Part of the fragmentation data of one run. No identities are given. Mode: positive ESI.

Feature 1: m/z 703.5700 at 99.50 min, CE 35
over 20%: 685.4835 | up to 20%: 337.0070,364.2041,373.4556,407.3262,446.8489,464.2728,491.5060,492.5837,502.6037,529.1213,536.2398,566.9955,614.6588,626.5687

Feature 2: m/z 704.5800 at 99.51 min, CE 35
over 20%: 563.3249,685.3830,686.5005 | up to 20%: 341.0121,354.4149,439.5176,487.3733,492.5550,510.3386,522.8095,535.4046,560.8264,568.3165,569.1119,599.2468,615.3989,631.6586,687.5519

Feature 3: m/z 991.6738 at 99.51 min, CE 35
over 20%: 478.3784,496.2975 | up to 20%: 479.3673,497.4247,510.3483,679.2609,680.3969

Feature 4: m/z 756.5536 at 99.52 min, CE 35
over 20%: 450.2651,517.7987,564.5567,572.0392,573.4903,575.5089,615.4864,621.4228,654.0640,655.5695,689.0886,696.1464,710.7373,737.7432,738.5030 | up to 20%: 271.2484,460.3087,476.5411,496.4247,500.5684,611.9374,613.6758,686.3785,739.4874

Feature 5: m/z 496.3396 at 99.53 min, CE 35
over 20%: 183.9817,478.4123

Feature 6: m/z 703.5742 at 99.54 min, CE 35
over 20%: 685.5067,686.5859 | up to 20%: 217.7762,267.2217,410.2410,493.4095,503.7092,563.5355,569.2448,578.5517,626.3822,657.9206,687.6754

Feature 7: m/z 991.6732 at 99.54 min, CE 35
over 20%: 478.4379,496.2765,497.2777 | up to 20%: 479.5057,510.4041,679.2924,680.2891

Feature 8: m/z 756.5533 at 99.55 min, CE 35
over 20%: 289.3279,397.2894,445.2645,500.4456,588.7730,601.7017,615.8471,655.3271,712.6660,738.4178 | up to 20%: 262.2449,282.9573,448.9984,478.4799,497.3013,501.4612,518.3909,574.9484,579.3770,593.1289,614.5923,627.9648,636.6707,688.5034,695.3559

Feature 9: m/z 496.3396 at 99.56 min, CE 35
over 20%: 184.0804,478.3881

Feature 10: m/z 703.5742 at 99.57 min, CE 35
over 20%: 364.4136,491.5362,685.4785 | up to 20%: 230.2400,265.1753,334.3411,339.3924,353.1035,409.4092,439.4692,447.3356,465.3277,488.2408,492.3489,503.3318,524.8480,529.0038,561.4667,567.5433,568.6628,571.3680,615.3996,626.6265,643.2153,649.4911

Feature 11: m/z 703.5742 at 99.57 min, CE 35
over 20%: 685.6365,686.5735 | up to 20%: 271.1131,289.0904,321.4001,382.9636,399.2632,423.4337,460.1937,474.4684,543.7664,563.4642,615.3354,617.5393,626.5519,628.3418,641.4025,644.4833,668.3358,687.5644

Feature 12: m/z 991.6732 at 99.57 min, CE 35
over 20%: 478.4459,496.3008,497.3322 | up to 20%: 479.4450,510.2705,511.2734,679.4158,680.4888,932.7042

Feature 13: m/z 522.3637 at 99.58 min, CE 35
over 20%: 487.3561,503.5899,504.5745,505.1994 | up to 20%: 184.0939,486.7368

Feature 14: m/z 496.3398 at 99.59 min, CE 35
over 20%: 184.0141,478.4330,479.4631 | up to 20%: 185.0532

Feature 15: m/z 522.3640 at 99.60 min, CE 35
over 20%: 487.2104,505.0810 | up to 20%: 387.3015,469.2745,503.4684,504.4589

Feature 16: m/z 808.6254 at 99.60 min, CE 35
over 20%: 496.4418 | up to 20%: 419.3197

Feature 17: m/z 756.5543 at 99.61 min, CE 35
over 20%: 458.3046,473.4510,477.2671,500.2263,525.6928,539.5638,550.8638,552.1237,573.7479,580.7426,613.8138,614.5936,615.7591,711.9430,713.4617,720.5058,738.5187 | up to 20%: 462.3801,575.6608,610.6145,639.4539

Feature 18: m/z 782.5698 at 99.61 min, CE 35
over 20%: 262.1800,500.4484,597.8349,732.5763 | up to 20%: 330.7651,410.5012,437.7151,451.3337,469.3241,518.6940,534.0970,554.5268,584.4390,682.5916,692.4540,725.8497,738.7176,757.6396,764.4530

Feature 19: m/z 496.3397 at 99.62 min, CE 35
over 20%: 184.0257,478.4226,479.4507 | up to 20%: 185.1021

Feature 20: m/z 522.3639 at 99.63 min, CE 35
over 20%: 487.3185,504.8716 | up to 20%: 391.2446,469.2017,486.6826,502.8566,503.7892

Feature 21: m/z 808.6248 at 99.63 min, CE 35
over 20%: 496.4869 | up to 20%: 419.2944

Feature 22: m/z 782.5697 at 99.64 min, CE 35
over 20%: 262.9342,500.5855,518.7399,556.5903,562.9570,599.4139,601.4290,605.3898,613.9055,697.6487,733.3297 | up to 20%: 262.0109,551.6235,738.8309

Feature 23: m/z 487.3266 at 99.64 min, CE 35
over 20%: 369.3179,387.3013,469.0927 | up to 20%: 174.9621,231.1022,313.3689,431.3395

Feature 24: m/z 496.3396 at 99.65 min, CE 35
over 20%: 184.0087,478.3780,479.4853 | up to 20%: 185.1300

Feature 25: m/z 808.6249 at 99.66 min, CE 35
over 20%: 496.3900 | up to 20%: 419.4659

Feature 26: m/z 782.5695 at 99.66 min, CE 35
over 20%: 262.1480,468.5501,469.2230,504.6905 | up to 20%: 263.1478,377.2361,392.4637,428.2854,451.5411,452.2529,465.4607,497.2749,519.2287,531.3635,577.3301,580.3809,599.4792,600.3716,635.2962,640.4528,647.9102,685.2593,697.7900,702.1324,705.5691,724.5913,739.2789,763.8168

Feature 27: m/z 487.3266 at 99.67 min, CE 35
over 20%: 313.3513,369.2740,387.1988,469.0335 | up to 20%: 174.8799,231.0255,369.9871,409.4036,413.5064,419.6553,437.3242

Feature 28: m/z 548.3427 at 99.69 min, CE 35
over 20%: 275.1597,413.3431

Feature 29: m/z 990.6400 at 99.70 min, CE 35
over 20%: 496.5331,846.8159,900.8844,972.6503 | up to 20%: 406.1016,551.9096,599.3236,634.3546,679.0547,681.4113,870.5522,940.8430,969.9692,971.3218

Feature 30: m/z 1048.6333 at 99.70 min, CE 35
over 20%: 459.2885,518.3345 | up to 20%: 518.9757,528.3998,734.5725,882.8207,922.2234

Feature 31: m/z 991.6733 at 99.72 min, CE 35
over 20%: 478.4968,496.2927 | up to 20%: 510.2875,679.3251,932.6636

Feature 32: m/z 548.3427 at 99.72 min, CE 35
over 20%: 413.2851 | up to 20%: 275.0445,313.2421

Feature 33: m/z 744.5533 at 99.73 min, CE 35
over 20%: 603.5954 | up to 20%: 726.7856

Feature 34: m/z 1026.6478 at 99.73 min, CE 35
over 20%: 678.9944,920.6693,937.0704 | up to 20%: 325.3533,451.2219,496.7429,588.2576,634.6495,744.9982,815.5500,954.7379,1009.0739

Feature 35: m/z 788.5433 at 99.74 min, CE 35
over 20%: 604.5865 | up to 20%: 568.2712,577.6055,603.4728,691.6486,771.2798

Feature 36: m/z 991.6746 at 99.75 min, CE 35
over 20%: 478.4523,496.2856 | up to 20%: 510.2042,626.4635,679.3051,932.3623

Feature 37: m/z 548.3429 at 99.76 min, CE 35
over 20%: 413.2813 | up to 20%: 275.1223,313.2845

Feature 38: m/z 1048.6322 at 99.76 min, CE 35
over 20%: 518.2956 | up to 20%: 313.1813,360.1136,459.1512,528.3577,862.5254,1030.0593

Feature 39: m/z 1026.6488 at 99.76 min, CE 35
over 20%: 654.3168,959.1508,980.8490,982.9916

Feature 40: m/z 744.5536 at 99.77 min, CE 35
over 20%: 603.6072

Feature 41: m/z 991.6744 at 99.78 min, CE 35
over 20%: 478.4214,496.3006 | up to 20%: 510.3633,679.2626,932.4905

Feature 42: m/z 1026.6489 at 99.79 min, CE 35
over 20%: 419.3926,496.6674,612.2387,699.4187,991.4534 | up to 20%: 702.2198

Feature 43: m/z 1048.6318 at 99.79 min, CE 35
over 20%: 518.3025 | up to 20%: 379.7010,528.7131,540.5372,736.6192

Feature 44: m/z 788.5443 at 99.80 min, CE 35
over 20%: 603.5123

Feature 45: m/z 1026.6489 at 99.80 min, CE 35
over 20%: 510.5937,569.6829,571.5149,703.5422,778.7095,969.6848,1009.5225 | up to 20%: 310.1680,496.3527,699.7880,790.5095,967.0813,981.0969

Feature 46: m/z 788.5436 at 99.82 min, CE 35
over 20%: 603.6323 | up to 20%: 603.0249,770.4803,771.5173

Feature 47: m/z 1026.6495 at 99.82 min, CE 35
over 20%: 331.7687,366.8594,497.5003,511.4817,529.9968,673.4747,683.1399,772.0843,867.4302,969.2786,1008.7334,1009.5117 | up to 20%: 687.3825

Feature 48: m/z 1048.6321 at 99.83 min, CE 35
over 20%: 459.3351,518.2897,519.2764 | up to 20%: 460.3166,528.5993,689.0096,965.8363,975.5959

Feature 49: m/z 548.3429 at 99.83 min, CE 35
over 20%: 275.0966,413.3201,414.3091 | up to 20%: 175.1281,276.1942,313.3637,530.7004

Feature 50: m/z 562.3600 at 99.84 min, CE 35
over 20%: 275.1585,413.4066 | up to 20%: 247.9619,307.0260,411.6562,417.1936,450.4694,462.4100,473.0189,481.1785,483.0864,499.3657,503.6854,543.4783,544.6729,545.5549

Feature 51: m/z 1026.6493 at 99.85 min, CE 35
over 20%: 383.3923,689.4456,921.5042

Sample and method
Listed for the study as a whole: food metagenome, blank sample
Acquired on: LTQ-FT (Thermo Fisher Scientific)
Sample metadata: organism: food metagenome; food: Bread
Dataset: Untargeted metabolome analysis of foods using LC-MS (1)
